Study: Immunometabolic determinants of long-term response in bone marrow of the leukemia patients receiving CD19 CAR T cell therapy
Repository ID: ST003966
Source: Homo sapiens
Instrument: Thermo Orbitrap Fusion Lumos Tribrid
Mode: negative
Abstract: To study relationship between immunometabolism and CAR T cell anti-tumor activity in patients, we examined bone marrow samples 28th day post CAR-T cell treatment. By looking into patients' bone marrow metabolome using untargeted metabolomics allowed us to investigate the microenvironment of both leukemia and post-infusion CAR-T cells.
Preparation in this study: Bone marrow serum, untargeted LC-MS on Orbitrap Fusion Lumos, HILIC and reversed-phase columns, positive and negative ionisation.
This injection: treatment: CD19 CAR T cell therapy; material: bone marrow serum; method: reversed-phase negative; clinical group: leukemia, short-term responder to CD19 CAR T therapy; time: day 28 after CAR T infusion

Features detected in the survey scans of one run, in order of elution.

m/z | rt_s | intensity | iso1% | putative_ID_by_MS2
742.3080 | 384 | 1.6e6 | 72 |
263.1036 | 386 | 1.6e7 | 14 | Phenylacetylglutamine, C13H16N2O4 [M-H]-
300.0185 | 386 | 1.7e6 | 10 | C11H10NO7S-
276.0004 | 387 | 1.9e7 | 9 | C9H10NO5S2-
170.0823 | 387 | 5.0e6 | 8 |
747.3689 | 389 | 2.9e6 | 40 | C34H51N8O11-
397.1716 | 390 | 4.2e6 | 20 |
414.0980 | 390 | 2.9e6 | 18 |
806.8188 | 391 | 8.3e6 | 77 |
444.0720 | 392 | 5.7e6 | 17 | C16H18N3O10S-
771.3002 | 392 | 1.8e6 | 77 |
222.0408 | 393 | 3.4e6 | 9 |
277.1556 | 393 | 1.4e6 | 19 |
428.0770 | 393 | 1.2e8 | 19 | C16H18N3O9S-
857.1611 | 393 | 8.8e6 | 36 | C32H37N6O18S2-
496.0644 | 393 | 7.4e6 | 20 | C17H19N3NaO11S-
879.1430 | 393 | 3.2e6 | 40 |
536.0099 | 393 | 2.9e6 | 24 |
572.9994 | 393 | 2.3e6 | 26 |
252.0449 | 393 | 2.3e6 | 10 | C10H10N3O3S-
528.0022 | 393 | 2.0e6 | 22 |
258.9917 | 394 | 2.3e6 | 9 | C9H7O7S-
441.1981 | 397 | 2.3e6 | 22 |
544.2032 | 397 | 1.6e6 | 51 |
129.0557 | 397 | 3.0e7 | 7 | C6H9O3-
197.0432 | 397 | 1.7e6 | 8 | C7H10NaO5-
310.0505 | 398 | 2.8e7 | 13 | C12H12N3O5S-
400.0962 | 398 | 1.4e7 | 17 | C16H16F2N3O7-
203.0020 | 398 | 3.5e6 | 8 | C7H7O5S-
198.0230 | 398 | 1.3e6 | - |
523.0599 | 398 | 3.0e6 | 24 |
212.0022 | 399 | 4.5e7 | 8 | C8H6NO4S-
540.1348 | 399 | 2.7e6 | 26 |
446.9942 | 399 | 1.6e6 | 17 |
311.1403 | 400 | 1.1e7 | 20 | C18H19N2O3-
595.7536 | 402 | 4.6e6 | 62 |
523.7262 | 402 | 3.4e6 | 53 |
1048.4600 | 402 | 2.5e6 | 51 |
245.0125 | 402 | 2.3e6 | 9 | 3-(3-Hydroxyphenyl)propionic acid sulfate, C9H10O6S [M-H]-
552.2371 | 402 | 1.7e6 | 56 |
